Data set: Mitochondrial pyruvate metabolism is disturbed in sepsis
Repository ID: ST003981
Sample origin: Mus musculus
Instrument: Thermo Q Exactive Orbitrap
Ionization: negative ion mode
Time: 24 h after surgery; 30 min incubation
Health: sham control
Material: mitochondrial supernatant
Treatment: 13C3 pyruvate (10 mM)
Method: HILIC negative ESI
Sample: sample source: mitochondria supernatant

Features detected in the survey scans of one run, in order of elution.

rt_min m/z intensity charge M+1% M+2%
8.25 159.122 5.4e5 - - -
8.26 346.294 3.5e5 - - -
8.27 326.109 5.8e5 - - -
8.27 134.047 4.3e5 - - -
8.29 127.996 3.0e5 - - -
8.32 240.121 6.6e5 - - -
8.33 154.947 3.3e5 - - -
8.33 234.969 3.2e5 - - -
8.34 201.025 3.8e6 - - -
8.34 240.870 9.2e5 - - -
8.34 334.079 4.8e5 - - -
8.35 99.009 1.5e6 - - -
8.35 237.870 5.9e5 - - -
8.35 338.199 5.2e5 - - -
8.35 239.871 3.1e5 - - -
8.36 300.126 3.8e6 1 10 -
8.39 238.869 6.0e5 - - -
8.41 194.905 3.5e5 - - -
8.42 172.134 8.0e5 - - -
8.43 178.973 9.7e5 - - -
8.43 202.145 3.8e5 - - -
8.43 234.969 3.3e5 - - -
8.44 113.024 2.1e6 - - -
8.46 156.001 8.0e5 - - -
8.47 172.958 1.6e6 - - -
8.49 136.991 3.1e5 - - -
8.50 94.981 3.0e6 - - -
8.50 305.022 9.0e5 - - -
8.50 234.872 5.5e5 - - -
8.50 183.027 5.3e5 - - -
8.52 267.045 4.5e5 - - -
8.52 118.933 3.4e5 - - -
8.52 280.167 3.3e5 - - -
8.52 301.126 3.3e5 - - -
8.53 118.927 1.2e6 - - -
8.53 156.991 9.3e5 - - -
8.53 134.895 4.0e5 - - -
8.54 223.019 3.0e6 - - -
8.54 139.038 6.0e5 - - -
8.54 236.870 3.1e5 - - -
8.56 203.023 5.1e5 - - -
8.56 242.872 3.4e5 - - -
8.58 213.038 4.6e5 - - -
8.58 287.993 3.3e5 - - -
8.60 156.998 5.0e5 - - -
8.61 381.007 3.1e5 - - -
8.63 276.985 3.0e5 - - -
8.64 102.056 3.3e5 - - -
8.64 141.014 3.2e5 - - -
8.65 399.978 1.5e6 - - -
8.65 481.982 4.4e5 - - -
8.65 188.017 3.9e5 - - -
8.65 171.986 3.2e5 - - -
8.65 238.975 3.1e5 - - -
8.65 201.038 3.0e5 - - -
8.66 161.914 7.1e5 - - -
8.66 345.970 4.0e5 - - -
8.67 283.027 8.3e5 - - -
8.67 239.945 4.2e5 - - -
8.67 234.981 3.8e5 - - -
8.67 295.910 3.8e5 - - -
8.68 435.945 4.9e5 - - -
8.68 237.977 4.4e5 - - -
8.68 209.953 3.2e5 - - -
8.69 89.926 6.8e5 - - -
8.69 238.947 6.0e5 - - -
8.69 279.001 5.5e5 - - -
8.69 156.005 3.4e5 - - -
8.69 223.950 3.4e5 - - -
8.70 398.981 1.5e6 - - -
8.70 401.129 1.0e6 - - -
8.70 237.950 1.0e6 - - -
8.70 319.952 4.5e5 - - -
8.70 393.961 4.4e5 - - -
8.70 301.980 4.4e5 - - -
8.70 261.028 4.3e5 - - -
8.70 199.028 4.2e5 - - -
8.70 288.898 3.4e5 - - -
8.71 217.002 9.6e6 1 6 -
8.71 316.977 6.8e6 1 9 38
8.71 271.939 5.9e6 1 5 4
8.71 299.005 1.4e6 - - -
8.71 290.952 1.1e6 - - -
8.71 270.942 1.1e6 - - -
8.71 213.908 1.0e6 - - -
8.71 237.971 9.3e5 - - -
8.71 335.077 8.4e5 - - -
8.71 240.968 7.7e5 - - -
8.71 212.910 5.9e5 - - -
8.71 400.976 5.5e5 - - -
8.71 291.987 4.9e5 - - -
8.71 300.982 4.3e5 - - -
8.71 234.969 4.1e5 - - -
8.71 361.003 4.1e5 - - -
8.71 272.937 3.8e5 - - -
8.71 362.001 3.7e5 - - -
8.72 208.950 6.5e6 - - -
8.72 218.980 1.7e6 - - -
8.72 262.970 8.8e5 - - -
8.72 175.962 7.9e5 - - -
8.72 220.976 6.8e5 - - -
8.72 236.991 6.0e5 - - -
8.72 263.968 5.9e5 - - -
8.72 192.945 4.6e5 - - -
8.72 108.996 4.5e5 - - -
8.72 320.949 4.4e5 - - -
8.72 177.958 3.6e5 - - -
8.73 233.994 6.2e5 - - -
8.73 232.996 5.1e5 - - -
8.73 264.965 3.7e5 - - -
8.74 221.955 8.1e5 - - -
8.74 344.972 4.0e5 - - -
8.74 176.960 3.6e5 - - -
8.75 185.043 4.1e6 - - -
8.75 143.991 1.1e6 - - -
8.75 199.058 5.5e5 - - -
8.75 222.953 4.6e5 - - -
8.75 91.921 3.7e5 - - -
8.75 320.970 3.7e5 - - -
8.76 238.968 3.2e6 1 7 -
8.76 169.012 1.9e6 - - -
8.76 153.056 1.4e6 - - -
8.76 191.947 1.2e6 - - -
8.76 190.949 1.2e6 - - -
8.76 191.984 4.5e5 - - -
8.76 412.932 4.3e5 - - -
8.76 169.050 4.1e5 - - -
8.76 192.955 4.0e5 - - -
8.76 90.924 3.7e5 - - -
8.77 219.978 1.6e6 - - -
8.77 249.977 3.1e5 - - -
8.77 202.949 3.1e5 - - -
8.78 368.152 1.4e6 - - -
8.78 411.934 6.0e5 - - -
8.78 234.969 3.7e5 - - -
8.81 127.001 4.5e6 1 3 -
8.81 318.227 4.3e6 1 18 -
8.82 304.211 1.0e6 1 19 -
8.83 296.180 4.6e5 - - -
8.83 153.924 4.2e5 - - -
8.83 197.913 3.4e5 - - -
8.85 270.139 1.7e6 1 11 65
8.85 197.808 1.6e6 - - -
8.85 127.874 1.6e6 - - -
8.85 195.811 1.3e6 - - -
8.85 232.087 1.3e6 - - -
8.85 72.943 1.1e6 - - -
8.85 234.084 8.8e5 - - -
8.85 272.154 8.5e5 - - -
8.85 184.905 8.1e5 - - -
8.85 199.805 8.0e5 - - -
8.85 94.925 6.9e5 - - -
8.85 164.839 6.5e5 - - -
8.85 188.884 6.1e5 - - -
8.85 322.169 6.1e5 - - -
8.85 129.869 5.5e5 - - -
8.85 257.818 5.5e5 - - -
8.85 274.151 5.3e5 - - -
8.85 292.933 5.1e5 - - -
8.85 192.958 4.6e5 - - -
8.85 153.869 4.0e5 - - -
8.85 131.866 4.0e5 - - -
8.85 324.166 3.8e5 - - -
8.85 190.879 3.5e5 - - -
8.86 211.929 9.8e6 1 4 32
8.86 210.931 5.8e6 1 4 24
8.86 187.885 5.1e6 - - -
8.86 189.882 3.1e6 - - -
8.86 163.840 2.9e6 - - -
8.86 165.837 2.7e6 - - -
8.86 293.931 2.2e6 - - -
8.86 134.895 1.6e6 - - -
8.86 128.871 1.5e6 - - -
8.86 294.183 1.5e6 1 16 -
8.86 298.141 1.4e6 1 13 32
8.86 186.887 1.2e6 - - -
8.86 129.871 1.1e6 - - -
8.86 321.230 1.1e6 1 14 34
8.86 70.946 1.1e6 - - -
8.86 214.924 8.9e5 - - -
8.86 167.834 8.5e5 - - -
8.86 162.842 8.2e5 - - -
8.86 130.868 8.0e5 - - -
8.86 310.105 7.6e5 - - -
8.86 295.928 6.4e5 - - -
8.86 255.821 6.2e5 - - -
8.86 292.095 5.6e5 - - -
8.86 191.879 5.3e5 - - -
8.86 124.895 5.1e5 - - -
8.86 136.892 4.8e5 - - -
8.86 215.032 4.3e5 - - -
8.86 196.111 3.8e5 - - -
8.86 330.131 3.7e5 - - -
8.86 197.022 3.4e5 - - -
8.86 188.882 3.3e5 - - -
8.86 151.918 3.3e5 - - -
8.87 92.928 8.1e5 - - -
8.87 125.892 5.8e5 - - -
8.87 196.092 5.2e5 - - -
8.87 195.934 3.6e5 - - -
8.88 130.957 1.2e6 - - -
8.88 294.110 3.6e5 - - -
8.90 116.972 2.6e6 - - -
8.90 194.095 1.5e6 - - -
8.90 99.009 1.5e6 - - -
8.90 72.993 1.4e6 - - -
8.90 210.090 1.1e6 - - -
8.90 118.969 8.8e5 - - -
8.90 160.999 6.5e5 - - -
8.90 132.954 4.9e5 - - -
8.90 224.069 3.4e5 - - -
8.93 346.294 6.9e5 - - -
8.94 213.908 4.9e5 - - -
8.97 122.907 6.3e5 - - -
8.97 247.013 4.2e5 - - -
8.98 204.965 2.1e6 - - -
8.98 286.967 4.2e5 - - -
8.98 132.030 4.0e5 - - -
8.99 206.960 7.7e5 - - -
8.99 185.012 7.2e5 - - -
8.99 90.924 3.3e5 - - -
9.00 205.963 2.0e6 - - -
9.00 287.965 4.1e5 - - -
9.01 171.027 5.7e6 1 5 -
9.02 139.080 2.7e6 - - -
9.02 201.038 1.4e6 - - -
9.02 92.034 6.7e5 - - -
9.02 146.983 4.7e5 - - -
9.02 181.918 4.4e5 - - -
9.04 215.053 1.0e6 - - -
9.04 174.002 7.1e5 - - -
9.05 187.022 4.1e5 - - -
9.05 300.126 2.6e6 - - -
9.05 138.074 3.0e5 - - -
9.07 199.022 1.3e6 - - -
9.07 345.274 6.9e5 - - -
9.07 233.994 4.7e5 - - -
9.08 128.035 2.9e6 - - -
9.08 253.030 5.5e5 - - -
9.09 199.028 4.5e5 - - -
9.14 146.046 1.7e6 - - -
9.14 78.959 1.1e6 - - -
9.16 267.045 5.0e5 - - -
9.17 186.046 3.7e5 - - -
9.18 305.022 7.0e5 - - -
9.19 96.970 5.6e6 - - -
9.19 264.108 3.0e5 - - -
9.20 95.025 3.4e5 - - -
9.22 174.113 1.8e6 - - -
9.22 100.040 5.1e5 - - -
9.22 188.129 4.4e5 - - -
9.22 229.069 3.8e5 - - -
9.23 263.968 4.4e5 - - -
9.25 146.966 3.0e5 - - -
9.28 159.103 1.4e6 - - -
9.28 143.021 3.9e5 - - -
9.29 130.944 8.1e6 - - -
9.29 147.030 4.9e5 - - -
9.29 236.991 3.7e5 - - -
9.30 223.019 2.8e6 1 7 -
9.30 178.973 1.0e6 - - -
9.31 156.005 3.1e5 - - -
9.33 338.141 6.2e5 - - -
9.35 232.118 3.8e5 - - -
9.36 157.012 1.1e6 - - -
9.36 146.966 3.8e5 - - -
9.42 146.966 3.8e5 - - -
9.43 130.944 9.6e6 - - -
9.43 94.981 3.9e6 - - -
9.43 156.001 7.8e5 - - -
9.44 173.045 4.1e5 - - -
9.45 401.129 1.0e6 - - -
9.45 199.058 7.6e5 - - -
9.48 167.032 3.5e5 - - -
9.50 117.056 5.9e6 - - -
9.51 139.038 1.1e6 - - -
9.52 86.061 6.7e5 - - -
9.53 113.024 2.4e6 1 6 -
9.53 114.934 2.1e6 - - -
9.53 145.062 1.3e6 - - -
9.53 137.024 6.5e5 - - -
9.53 109.029 4.2e5 - - -
9.54 142.020 1.9e6 - - -
9.54 156.895 9.3e5 - - -
9.54 183.027 7.4e5 - - -
9.54 100.004 5.9e5 - - -
9.54 149.024 4.2e5 - - -
9.54 118.059 3.3e5 - - -
9.54 119.947 3.0e5 - - -
9.55 161.894 5.8e5 - - -
9.56 108.996 8.8e5 - - -
9.56 220.898 3.6e5 - - -
9.56 112.004 3.4e5 - - -
9.56 181.072 3.2e5 - - -
9.57 146.966 3.9e5 - - -
9.58 256.118 5.4e5 - - -
9.58 274.129 7.8e5 - - -
9.58 239.871 3.7e5 - - -
9.59 303.235 3.4e5 - - -
9.65 171.020 3.5e5 - - -
9.71 143.991 2.1e6 - - -
9.71 158.893 6.2e5 - - -
9.71 200.903 3.3e5 - - -
9.71 216.853 3.0e5 - - -
9.72 185.006 5.0e5 - - -
9.73 75.009 8.5e6 1 3 -
9.73 119.035 5.9e6 - - -
9.73 104.043 1.2e6 - - -
9.73 105.019 7.3e5 - - -
9.73 144.967 5.7e5 - - -
9.73 125.024 4.3e5 - - -
9.73 127.015 4.2e5 - - -
9.73 92.975 4.0e5 - - -
9.74 111.009 1.1e6 - - -
9.74 230.175 4.0e5 - - -
9.76 130.051 6.3e5 - - -
9.77 99.009 1.9e6 - - -
9.77 147.030 5.0e5 - - -
9.79 110.025 5.6e5 - - -
9.79 242.872 4.5e5 - - -
9.80 171.986 1.4e6 - - -
9.80 324.176 3.5e5 - - -
9.81 116.926 3.3e5 - - -
9.83 251.014 6.6e5 - - -
9.83 146.966 6.0e5 - - -
9.85 349.196 3.6e5 - - -
9.85 122.025 5.7e6 - - -
9.86 269.087 3.4e5 - - -
9.87 169.017 7.9e5 - - -
9.88 169.012 5.6e6 1 5 3
9.88 232.978 3.9e5 - - -
9.91 182.996 4.3e5 - - -
9.91 390.230 4.1e5 - - -
9.91 136.991 3.1e5 - - -
9.93 150.056 1.2e6 - - -
9.93 119.025 4.6e5 - - -
9.93 173.104 3.8e5 - - -
9.93 186.150 3.8e5 - - -
9.93 203.904 3.0e5 - - -
9.94 185.043 6.1e6 - - -
9.94 117.929 5.1e6 - - -
9.94 172.958 2.8e6 - - -
9.94 302.232 2.0e6 - - -
9.94 197.006 1.7e6 - - -
9.94 162.893 1.7e6 - - -
9.94 213.038 1.6e6 - - -
9.94 160.893 1.3e6 - - -
9.94 171.030 1.3e6 - - -
9.94 159.894 1.2e6 - - -
9.94 240.870 1.1e6 - - -
9.94 136.040 9.4e5 - - -
9.94 169.062 9.3e5 - - -
9.94 118.030 8.9e5 - - -
9.94 204.904 8.0e5 - - -
9.94 238.869 6.7e5 - - -
9.94 202.903 6.6e5 - - -
9.94 237.870 6.5e5 - - -
9.94 234.871 6.5e5 - - -
9.94 164.895 6.4e5 - - -
9.94 164.002 6.3e5 - - -
9.94 200.093 6.2e5 - - -
9.94 201.904 6.1e5 - - -
9.94 258.134 5.4e5 - - -
9.94 154.947 5.0e5 - - -
9.94 169.051 5.0e5 - - -
9.94 198.077 4.9e5 - - -
9.94 198.905 4.8e5 - - -
9.94 201.957 4.5e5 - - -
9.94 152.072 4.5e5 - - -
9.94 164.072 4.4e5 - - -
9.94 191.020 4.4e5 - - -
9.94 123.028 4.0e5 - - -
9.94 236.870 3.8e5 - - -
9.94 200.165 3.6e5 - - -
9.94 353.160 3.6e5 - - -
10.00 147.030 5.9e5 - - -
10.01 282.019 3.6e5 - - -
10.03 216.047 2.2e6 - - -
10.03 184.007 3.8e5 - - -
10.03 149.974 3.5e5 - - -
10.04 214.032 3.4e5 - - -
10.04 173.025 3.4e5 - - -
10.05 200.016 6.5e6 - - -
10.05 147.977 1.2e6 - - -
10.06 254.024 1.1e6 - - -
10.06 248.007 5.6e5 - - -
10.06 202.032 3.3e5 - - -
10.07 333.237 3.0e5 - - -
10.08 188.017 8.7e5 - - -
10.08 349.231 8.4e5 - - -
10.08 170.043 6.7e5 - - -
10.08 377.227 6.4e5 - - -
10.08 232.030 5.5e5 - - -
10.08 186.001 4.8e5 - - -
10.08 325.187 3.9e5 - - -
10.09 267.975 6.0e5 - - -
10.09 313.023 5.1e5 - - -
10.10 266.978 1.1e6 - - -
10.10 209.977 6.0e5 - - -
10.10 158.006 4.7e5 - - -
